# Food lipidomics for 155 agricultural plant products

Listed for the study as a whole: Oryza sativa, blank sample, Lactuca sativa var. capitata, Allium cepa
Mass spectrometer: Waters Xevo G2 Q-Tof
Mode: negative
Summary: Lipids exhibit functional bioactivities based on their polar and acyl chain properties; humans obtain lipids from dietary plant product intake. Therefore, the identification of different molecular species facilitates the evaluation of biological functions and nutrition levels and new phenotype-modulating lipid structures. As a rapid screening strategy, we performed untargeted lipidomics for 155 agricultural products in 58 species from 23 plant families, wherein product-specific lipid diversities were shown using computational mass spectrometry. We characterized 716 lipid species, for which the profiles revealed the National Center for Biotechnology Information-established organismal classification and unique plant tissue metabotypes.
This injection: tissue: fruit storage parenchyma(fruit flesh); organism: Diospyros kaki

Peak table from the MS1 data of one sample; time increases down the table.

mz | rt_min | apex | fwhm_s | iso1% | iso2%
288.750 | 6.48 | 1.0e2 | 2 | - | -
828.656 | 6.48 | 3.9e2 | 2 | - | -
162.898 | 6.48 | 1.6e2 | 1 | - | -
1034.786 | 6.48 | 1.4e2 | 2 | - | -
670.458 | 6.48 | 1.8e2 | 1 | - | -
255.824 | 6.49 | 2.4e2 | 2 | - | -
201.959 | 6.49 | 2.4e2 | 2 | - | -
106.042 | 6.49 | 1.4e2 | 2 | - | -
134.897 | 6.50 | 2.4e2 | 1 | - | -
187.942 | 6.50 | 1.2e2 | 2 | - | -
672.468 | 6.51 | 1.2e2 | 2 | - | -
102.936 | 6.51 | 2.2e2 | 2 | - | -
320.705 | 6.51 | 2.0e2 | 2 | - | -
124.053 | 6.51 | 1.8e2 | 2 | - | -
324.714 | 6.51 | 4.1e2 | 4 | - | -
106.038 | 6.51 | 2.6e2 | 2 | - | -
221.855 | 6.51 | 1.1e2 | 2 | - | -
669.454 | 6.52 | 3.3e2 | 2 | - | -
221.848 | 6.52 | 2.1e2 | 4 | - | -
1031.790 | 6.52 | 1.8e2 | 2 | - | -
299.202 | 6.52 | 4.2e2 | 4 | - | -
693.457 | 6.52 | 1.2e2 | 3 | - | -
144.882 | 6.53 | 2.5e2 | 5 | - | -
159.975 | 6.53 | 1.0e2 | 1 | - | -
133.014 | 6.53 | 2.3e2 | 2 | - | -
243.898 | 6.53 | 2.0e2 | 3 | - | -
695.466 | 6.54 | 3.0e2 | 2 | - | -
671.471 | 6.54 | 2.5e2 | 5 | - | -
221.835 | 6.54 | 2.1e2 | 2 | - | -
219.843 | 6.55 | 2.8e2 | 2 | - | -
261.894 | 6.55 | 1.8e2 | 1 | - | -
101.936 | 6.55 | 1.6e2 | 4 | - | -
197.808 | 6.56 | 3.4e2 | 4 | - | -
697.484 | 6.56 | 2.0e2 | 2 | - | -
318.714 | 6.56 | 1.7e2 | 2 | - | -
182.838 | 6.56 | 1.2e2 | 2 | - | -
1443.946 | 6.57 | 4.2e2 | 2 | - | -
133.012 | 6.57 | 2.7e2 | 2 | - | -
101.932 | 6.57 | 1.5e2 | 2 | - | -
827.597 | 6.58 | 3.1e2 | 3 | - | -
842.664 | 6.58 | 3.2e2 | 2 | - | -
142.881 | 6.58 | 2.6e2 | 2 | - | -
221.849 | 6.58 | 2.2e2 | 2 | - | -
120.058 | 6.58 | 2.8e2 | 2 | - | -
134.037 | 6.58 | 1.8e2 | 1 | - | -
190.854 | 6.58 | 1.1e2 | 2 | - | -
257.825 | 6.59 | 4.3e2 | 2 | - | -
826.601 | 6.59 | 3.1e2 | 3 | - | -
197.809 | 6.60 | 3.6e2 | 3 | - | -
828.639 | 6.60 | 9.7e1 | 2 | - | -
107.025 | 6.61 | 2.4e2 | 2 | - | -
691.438 | 6.61 | 1.8e2 | 4 | - | -
116.929 | 6.61 | 2.1e2 | 2 | - | -
320.719 | 6.61 | 2.7e2 | 2 | - | -
318.722 | 6.61 | 2.5e2 | 2 | - | -
144.924 | 6.61 | 1.7e2 | 2 | - | -
195.812 | 6.62 | 4.4e2 | 1 | - | -
133.010 | 6.62 | 2.0e2 | 2 | - | -
102.938 | 6.62 | 2.4e2 | 2 | - | -
199.801 | 6.62 | 2.4e2 | 2 | - | -
134.035 | 6.62 | 1.5e2 | 2 | - | -
148.051 | 6.63 | 1.4e2 | 5 | - | -
133.015 | 6.63 | 2.9e2 | 2 | - | -
430.628 | 6.63 | 1.6e2 | 4 | - | -
159.981 | 6.63 | 1.1e2 | 2 | - | -
219.846 | 6.64 | 4.5e2 | 2 | - | -
671.477 | 6.64 | 2.4e2 | 4 | - | -
286.756 | 6.64 | 1.1e2 | 3 | - | -
697.471 | 6.64 | 1.7e2 | 1 | - | -
185.908 | 6.65 | 1.7e2 | 2 | - | -
142.884 | 6.65 | 3.4e2 | 4 | - | -
146.965 | 6.65 | 2.4e2 | 4 | - | -
146.880 | 6.65 | 2.4e2 | 2 | - | -
671.459 | 6.66 | 3.4e2 | 2 | - | -
107.028 | 6.66 | 1.3e2 | 3 | - | -
135.017 | 6.66 | 1.1e2 | 2 | - | -
842.667 | 6.66 | 2.1e2 | 2 | - | -
318.719 | 6.66 | 2.0e2 | 2 | - | -
216.886 | 6.66 | 1.9e2 | 2 | - | -
1009.792 | 6.66 | 1.8e2 | 2 | - | -
119.026 | 6.66 | 1.2e2 | 2 | - | -
134.039 | 6.67 | 1.6e2 | 3 | - | -
887.694 | 6.67 | 1.4e2 | 4 | - | -
299.202 | 6.67 | 3.7e2 | 3 | - | -
197.812 | 6.67 | 3.3e2 | 2 | - | -
322.715 | 6.67 | 3.3e2 | 6 | - | -
107.022 | 6.67 | 1.1e2 | 2 | - | -
138.019 | 6.67 | 1.0e2 | 3 | - | -
243.898 | 6.68 | 2.7e2 | 1 | - | -
1008.783 | 6.69 | 3.3e2 | 4 | - | -
318.721 | 6.69 | 2.7e2 | 4 | - | -
136.052 | 6.69 | 1.7e2 | 3 | - | -
115.002 | 6.69 | 1.4e2 | 2 | - | -
150.069 | 6.69 | 2.5e2 | 3 | - | -
669.450 | 6.69 | 2.1e2 | 3 | - | -
145.053 | 6.69 | 1.3e2 | 2 | - | -
320.718 | 6.70 | 4.7e2 | 7 | - | -
185.911 | 6.70 | 1.5e2 | 2 | - | -
255.824 | 6.70 | 2.0e2 | 1 | - | -
1007.773 | 6.71 | 4.4e2 | 3 | - | -
696.467 | 6.71 | 1.6e2 | 4 | - | -
116.026 | 6.71 | 1.3e2 | 2 | - | -
197.809 | 6.71 | 2.5e2 | 2 | - | -
120.058 | 6.71 | 1.7e2 | 2 | - | -
116.929 | 6.71 | 9.6e1 | 2 | - | -
221.840 | 6.71 | 3.4e2 | 1 | - | -
146.878 | 6.71 | 1.1e2 | 3 | - | -
189.862 | 6.72 | 1.0e2 | 4 | - | -
146.964 | 6.73 | 4.6e2 | 1 | - | -
134.898 | 6.73 | 2.8e2 | 2 | - | -
138.018 | 6.73 | 2.3e2 | 2 | - | -
144.024 | 6.73 | 1.4e2 | 2 | - | -
139.008 | 6.74 | 1.4e2 | 1 | - | -
134.036 | 6.74 | 1.2e2 | 3 | - | -
195.813 | 6.74 | 2.6e2 | 3 | - | -
199.803 | 6.74 | 2.2e2 | 2 | - | -
134.893 | 6.74 | 2.1e2 | 2 | - | -
671.465 | 6.75 | 2.2e2 | 4 | - | -
137.007 | 6.75 | 1.5e2 | 2 | - | -
182.839 | 6.75 | 1.3e2 | 2 | - | -
159.976 | 6.75 | 3.1e2 | 3 | - | -
197.809 | 6.75 | 2.4e2 | 3 | - | -
697.471 | 6.76 | 1.1e2 | 2 | - | -
200.857 | 6.76 | 2.0e2 | 3 | - | -
1007.790 | 6.76 | 4.3e2 | 2 | - | -
121.037 | 6.76 | 1.7e2 | 2 | - | -
101.931 | 6.76 | 1.4e2 | 4 | - | -
132.062 | 6.76 | 1.1e2 | 2 | - | -
101.934 | 6.77 | 1.7e2 | 4 | - | -
144.922 | 6.77 | 1.3e2 | 2 | - | -
199.807 | 6.77 | 2.0e2 | 2 | - | -
148.055 | 6.78 | 2.0e2 | 3 | - | -
116.926 | 6.79 | 2.7e2 | 2 | - | -
669.454 | 6.80 | 2.5e2 | 3 | - | -
245.953 | 6.80 | 2.2e2 | 2 | - | -
672.483 | 6.80 | 1.8e2 | 3 | - | -
197.804 | 6.80 | 3.3e2 | 2 | - | -
255.825 | 6.80 | 2.5e2 | 2 | - | -
195.812 | 6.81 | 2.8e2 | 4 | - | -
156.984 | 6.81 | 1.5e2 | 3 | - | -
318.718 | 6.81 | 2.0e2 | 2 | - | -
136.893 | 6.81 | 1.8e2 | 3 | - | -
261.896 | 6.82 | 4.2e2 | 2 | - | -
671.457 | 6.82 | 3.1e2 | 2 | - | -
856.681 | 6.82 | 2.9e2 | 4 | - | -
1060.822 | 6.82 | 1.3e2 | 2 | - | -
216.885 | 6.82 | 9.7e1 | 2 | - | -
261.892 | 6.82 | 2.2e2 | 3 | - | -
134.894 | 6.83 | 2.7e2 | 2 | - | -
137.031 | 6.83 | 1.8e2 | 1 | - | -
696.473 | 6.83 | 2.2e2 | 2 | - | -
257.819 | 6.83 | 3.0e2 | 2 | - | -
144.883 | 6.84 | 3.4e2 | 3 | - | -
255.822 | 6.84 | 2.8e2 | 3 | - | -
123.058 | 6.84 | 2.0e2 | 1 | - | -
160.841 | 6.84 | 1.2e2 | 2 | - | -
101.935 | 6.85 | 2.5e2 | 3 | - | -
144.926 | 6.85 | 1.2e2 | 2 | - | -
695.468 | 6.85 | 2.7e2 | 2 | - | -
299.205 | 6.85 | 2.4e2 | 3 | - | -
142.884 | 6.86 | 2.5e2 | 1 | - | -
138.021 | 6.86 | 1.7e2 | 2 | - | -
130.042 | 6.86 | 1.5e2 | 4 | - | -
137.038 | 6.86 | 1.0e2 | 3 | - | -
200.857 | 6.87 | 1.8e2 | 2 | - | -
199.813 | 6.87 | 1.6e2 | 1 | - | -
187.941 | 6.87 | 1.4e2 | 3 | - | -
139.009 | 6.87 | 1.2e2 | 2 | - | -
293.180 | 6.87 | 1.1e2 | 3 | - | -
148.051 | 6.88 | 2.0e2 | 4 | - | -
694.456 | 6.88 | 1.4e2 | 1 | - | -
142.879 | 6.88 | 3.6e2 | 2 | - | -
197.809 | 6.88 | 3.3e2 | 4 | - | -
159.979 | 6.88 | 2.9e2 | 3 | - | -
195.815 | 6.89 | 3.9e2 | 8 | - | -
199.807 | 6.89 | 1.9e2 | 1 | - | -
146.884 | 6.89 | 1.1e2 | 2 | - | -
324.716 | 6.90 | 2.6e2 | 1 | - | -
182.833 | 6.90 | 2.5e2 | 2 | - | -
144.879 | 6.90 | 2.6e2 | 2 | - | -
148.046 | 6.90 | 4.3e2 | 3 | - | -
107.024 | 6.90 | 1.9e2 | 3 | - | -
133.013 | 6.91 | 2.7e2 | 1 | - | -
133.041 | 6.91 | 2.3e2 | 3 | - | -
697.484 | 6.91 | 2.4e2 | 1 | - | -
159.976 | 6.91 | 2.2e2 | 3 | - | -
146.966 | 6.92 | 2.9e2 | 8 | - | -
142.885 | 6.92 | 2.9e2 | 5 | - | -
116.927 | 6.92 | 2.0e2 | 2 | - | -
255.823 | 6.93 | 2.6e2 | 2 | - | -
159.980 | 6.93 | 2.3e2 | 1 | - | -
133.017 | 6.93 | 1.2e2 | 2 | - | -
259.816 | 6.93 | 9.9e1 | 2 | - | -
144.882 | 6.93 | 4.6e2 | 1 | - | -
127.052 | 6.93 | 3.7e2 | 1 | - | -
197.807 | 6.93 | 3.5e2 | 2 | - | -
102.932 | 6.93 | 1.0e2 | 2 | - | -
695.463 | 6.93 | 3.9e2 | 2 | - | -
119.025 | 6.93 | 1.1e2 | 2 | - | -
142.883 | 6.94 | 2.3e2 | 3 | - | -
318.727 | 6.94 | 9.6e1 | 2 | - | -
146.971 | 6.94 | 2.9e2 | 2 | - | -
195.808 | 6.94 | 2.2e2 | 2 | - | -
257.814 | 6.95 | 2.4e2 | 1 | - | -
299.200 | 6.95 | 4.3e2 | 3 | - | -
123.058 | 6.97 | 1.5e2 | 3 | - | -
146.882 | 6.97 | 1.4e2 | 3 | - | -
169.887 | 6.97 | 1.2e2 | 2 | - | -
199.804 | 6.98 | 1.4e2 | 2 | - | -
299.206 | 6.98 | 2.8e2 | 3 | - | -
1447.939 | 6.98 | 2.2e2 | 1 | - | -
121.042 | 6.98 | 2.2e2 | 2 | - | -
669.445 | 6.98 | 1.5e2 | 2 | - | -
159.978 | 6.98 | 1.8e2 | 2 | - | -
255.828 | 6.98 | 1.8e2 | 1 | - | -
669.453 | 7.00 | 1.8e2 | 2 | - | -
695.470 | 7.00 | 3.2e2 | 3 | - | -
134.895 | 7.01 | 2.4e2 | 2 | - | -
324.718 | 7.01 | 1.8e2 | 2 | - | -
134.034 | 7.02 | 2.1e2 | 3 | - | -
144.888 | 7.02 | 2.3e2 | 1 | - | -
187.944 | 7.02 | 1.8e2 | 4 | - | -
146.877 | 7.02 | 1.3e2 | 2 | - | -
136.055 | 7.02 | 9.8e1 | 3 | - | -
257.818 | 7.03 | 1.8e2 | 1 | - | -
102.933 | 7.03 | 1.4e2 | 2 | - | -
116.028 | 7.03 | 1.1e2 | 2 | - | -
136.051 | 7.03 | 2.0e2 | 3 | - | -
318.716 | 7.03 | 1.2e2 | 1 | - | -
133.015 | 7.03 | 4.4e2 | 1 | - | -
670.460 | 7.04 | 1.8e2 | 2 | - | -
324.712 | 7.04 | 1.5e2 | 2 | - | -
263.889 | 7.04 | 2.1e2 | 2 | - | -
221.845 | 7.05 | 4.2e2 | 1 | - | -
695.464 | 7.05 | 3.6e2 | 3 | - | -
299.202 | 7.05 | 2.7e2 | 2 | - | -
136.894 | 7.05 | 1.8e2 | 2 | - | -
261.895 | 7.05 | 1.7e2 | 2 | - | -
691.425 | 7.05 | 1.4e2 | 2 | - | -
146.966 | 7.05 | 2.5e2 | 3 | - | -
159.978 | 7.05 | 2.4e2 | 2 | - | -
255.818 | 7.05 | 1.5e2 | 2 | - | -
144.883 | 7.06 | 4.5e2 | 3 | - | -
109.044 | 7.06 | 4.1e2 | 3 | - | -
197.809 | 7.07 | 4.7e2 | 2 | - | -
200.865 | 7.07 | 1.7e2 | 1 | - | -
671.463 | 7.07 | 1.5e2 | 3 | - | -
121.041 | 7.07 | 1.3e2 | 1 | - | -
195.810 | 7.08 | 3.0e2 | 2 | - | -
142.885 | 7.08 | 3.3e2 | 3 | - | -
199.810 | 7.08 | 2.4e2 | 2 | - | -
324.715 | 7.09 | 2.2e2 | 2 | - | -
699.489 | 7.10 | 1.1e2 | 2 | - | -
696.483 | 7.10 | 1.1e2 | 2 | - | -
320.718 | 7.10 | 3.8e2 | 8 | - | -
160.895 | 7.10 | 2.3e2 | 1 | - | -
257.826 | 7.10 | 1.2e2 | 2 | - | -
136.048 | 7.11 | 9.9e1 | 3 | - | -
133.013 | 7.11 | 2.0e2 | 5 | - | -
695.456 | 7.12 | 4.7e2 | 2 | - | -
136.893 | 7.12 | 1.8e2 | 2 | - | -
157.052 | 7.12 | 1.3e2 | 2 | - | -
696.468 | 7.13 | 1.9e2 | 1 | - | -
187.945 | 7.13 | 1.6e2 | 2 | - | -
121.043 | 7.13 | 1.3e2 | 3 | - | -
134.038 | 7.13 | 2.7e2 | 2 | - | -
221.837 | 7.13 | 2.6e2 | 3 | - | -
255.820 | 7.13 | 1.5e2 | 1 | - | -
320.721 | 7.14 | 2.1e2 | 2 | - | -
195.812 | 7.14 | 3.8e2 | 3 | - | -
127.052 | 7.14 | 1.0e2 | 3 | - | -
197.809 | 7.15 | 4.2e2 | 3 | - | -
695.476 | 7.15 | 2.9e2 | 2 | - | -
115.918 | 7.15 | 1.1e2 | 2 | - | -
199.805 | 7.16 | 2.5e2 | 3 | - | -
109.039 | 7.17 | 4.0e2 | 2 | - | -
159.979 | 7.17 | 2.4e2 | 2 | - | -
101.933 | 7.17 | 1.9e2 | 4 | - | -
691.428 | 7.17 | 2.3e2 | 1 | - | -
136.052 | 7.17 | 1.9e2 | 2 | - | -
115.004 | 7.17 | 1.6e2 | 1 | - | -
113.002 | 7.17 | 1.0e2 | 3 | - | -
669.454 | 7.18 | 3.0e2 | 2 | - | -
130.043 | 7.18 | 3.7e2 | 2 | - | -
134.895 | 7.19 | 2.2e2 | 3 | - | -
322.712 | 7.19 | 3.7e2 | 2 | - | -
180.838 | 7.20 | 4.4e2 | 1 | - | -
261.894 | 7.20 | 1.7e2 | 2 | - | -
133.011 | 7.20 | 1.2e2 | 1 | - | -
182.837 | 7.21 | 1.9e2 | 5 | - | -
221.844 | 7.22 | 2.8e2 | 2 | - | -
133.015 | 7.22 | 3.1e2 | 2 | - | -
101.936 | 7.22 | 2.2e2 | 3 | - | -
121.040 | 7.22 | 2.2e2 | 3 | - | -
669.450 | 7.22 | 2.5e2 | 3 | - | -
107.022 | 7.22 | 9.6e1 | 2 | - | -
322.719 | 7.23 | 3.5e2 | 4 | - | -
142.879 | 7.23 | 1.4e2 | 2 | - | -
138.021 | 7.23 | 1.4e2 | 2 | - | -
324.709 | 7.24 | 3.8e2 | 1 | - | -
691.427 | 7.24 | 2.5e2 | 2 | - | -
243.903 | 7.25 | 1.9e2 | 2 | - | -
199.804 | 7.25 | 1.6e2 | 2 | - | -
185.907 | 7.26 | 2.4e2 | 2 | - | -
670.459 | 7.26 | 2.0e2 | 1 | - | -
185.044 | 7.27 | 1.6e2 | 3 | - | -
197.807 | 7.28 | 3.9e2 | 2 | - | -
299.868 | 7.28 | 1.5e2 | 2 | - | -
831.650 | 7.29 | 3.1e2 | 1 | - | -
146.966 | 7.29 | 3.9e2 | 2 | - | -
116.929 | 7.29 | 2.8e2 | 3 | - | -
832.685 | 7.29 | 2.8e2 | 2 | - | -
123.057 | 7.29 | 2.2e2 | 2 | - | -
101.937 | 7.30 | 1.6e2 | 3 | - | -
106.043 | 7.30 | 1.6e2 | 2 | - | -
181.941 | 7.30 | 1.4e2 | 2 | - | -
144.877 | 7.31 | 1.9e2 | 2 | - | -
107.026 | 7.31 | 1.3e2 | 5 | - | -
199.799 | 7.31 | 1.7e2 | 2 | - | -
243.903 | 7.32 | 2.3e2 | 2 | - | -
324.713 | 7.32 | 2.7e2 | 3 | - | -
300.208 | 7.32 | 1.2e2 | 2 | - | -
131.038 | 7.32 | 1.0e2 | 2 | - | -
144.925 | 7.33 | 9.8e1 | 3 | - | -
221.842 | 7.33 | 3.1e2 | 3 | - | -
146.963 | 7.33 | 3.0e2 | 2 | - | -
182.839 | 7.33 | 1.3e2 | 2 | - | -
127.051 | 7.33 | 1.3e2 | 3 | - | -
144.884 | 7.34 | 1.8e2 | 2 | - | -
673.485 | 7.34 | 1.2e2 | 2 | - | -
129.022 | 7.34 | 1.1e2 | 3 | - | -
162.841 | 7.34 | 2.0e2 | 3 | - | -
485.293 | 7.34 | 1.5e2 | 2 | - | -
322.720 | 7.35 | 3.8e2 | 2 | - | -
110.035 | 7.35 | 2.2e2 | 2 | - | -
134.037 | 7.35 | 2.3e2 | 2 | - | -
318.715 | 7.36 | 2.8e2 | 2 | - | -
121.046 | 7.36 | 1.2e2 | 1 | - | -
144.881 | 7.37 | 3.2e2 | 2 | - | -
195.808 | 7.37 | 2.1e2 | 3 | - | -
124.049 | 7.37 | 4.1e2 | 2 | - | -
200.861 | 7.37 | 2.5e2 | 2 | - | -
695.482 | 7.37 | 2.1e2 | 2 | - | -
148.052 | 7.37 | 1.4e2 | 2 | - | -
257.822 | 7.37 | 2.0e2 | 3 | - | -
107.025 | 7.37 | 1.1e2 | 2 | - | -
243.902 | 7.38 | 2.0e2 | 2 | - | -
197.810 | 7.38 | 3.8e2 | 2 | - | -
219.850 | 7.38 | 3.1e2 | 2 | - | -
286.759 | 7.38 | 2.0e2 | 3 | - | -
101.933 | 7.39 | 2.3e2 | 2 | - | -
123.056 | 7.39 | 1.4e2 | 1 | - | -
299.204 | 7.39 | 4.1e2 | 2 | - | -
136.052 | 7.40 | 1.3e2 | 4 | - | -
219.842 | 7.41 | 4.6e2 | 2 | - | -
187.946 | 7.41 | 1.9e2 | 1 | - | -
195.815 | 7.41 | 2.9e2 | 3 | - | -
134.896 | 7.42 | 1.7e2 | 2 | - | -
221.843 | 7.42 | 3.2e2 | 3 | - | -
693.446 | 7.42 | 1.8e2 | 2 | - | -
106.042 | 7.42 | 2.1e2 | 5 | - | -
142.882 | 7.43 | 2.5e2 | 2 | - | -
255.826 | 7.43 | 2.4e2 | 4 | - | -
101.936 | 7.43 | 1.2e2 | 1 | - | -
322.722 | 7.44 | 3.1e2 | 3 | - | -
200.862 | 7.44 | 1.9e2 | 3 | - | -
146.968 | 7.45 | 4.2e2 | 4 | - | -
318.724 | 7.45 | 1.4e2 | 2 | - | -
1452.001 | 7.46 | 1.1e2 | 2 | - | -
299.201 | 7.47 | 4.2e2 | 2 | - | -
159.984 | 7.47 | 1.0e2 | 3 | - | -
164.838 | 7.47 | 1.9e2 | 2 | - | -
127.048 | 7.47 | 2.0e2 | 2 | - | -
693.462 | 7.47 | 1.1e2 | 3 | - | -
130.040 | 7.48 | 2.5e2 | 1 | - | -
142.886 | 7.48 | 2.5e2 | 1 | - | -
199.806 | 7.48 | 2.5e2 | 8 | - | -
115.004 | 7.48 | 1.0e2 | 3 | - | -
107.027 | 7.48 | 2.3e2 | 2 | - | -
134.035 | 7.48 | 1.3e2 | 3 | - | -
221.843 | 7.49 | 3.2e2 | 3 | - | -
116.928 | 7.49 | 2.5e2 | 1 | - | -
669.457 | 7.49 | 1.9e2 | 4 | - | -
146.965 | 7.50 | 3.8e2 | 5 | - | -
243.901 | 7.50 | 2.7e2 | 4 | - | -
695.465 | 7.51 | 2.7e2 | 2 | - | -
136.052 | 7.51 | 2.3e2 | 2 | - | -
146.880 | 7.51 | 1.7e2 | 3 | - | -
133.015 | 7.51 | 1.6e2 | 4 | - | -
195.810 | 7.51 | 2.7e2 | 2 | - | -
255.822 | 7.52 | 2.0e2 | 3 | - | -
669.438 | 7.52 | 1.5e2 | 3 | - | -
106.038 | 7.52 | 1.0e2 | 3 | - | -
322.714 | 7.52 | 4.3e2 | 4 | - | -
485.292 | 7.52 | 1.9e2 | 1 | - | -
121.042 | 7.53 | 1.0e2 | 1 | - | -
144.891 | 7.53 | 1.0e2 | 2 | - | -
324.718 | 7.53 | 3.0e2 | 2 | - | -
133.014 | 7.54 | 2.4e2 | 1 | - | -
399.928 | 7.55 | 2.2e2 | 2 | - | -
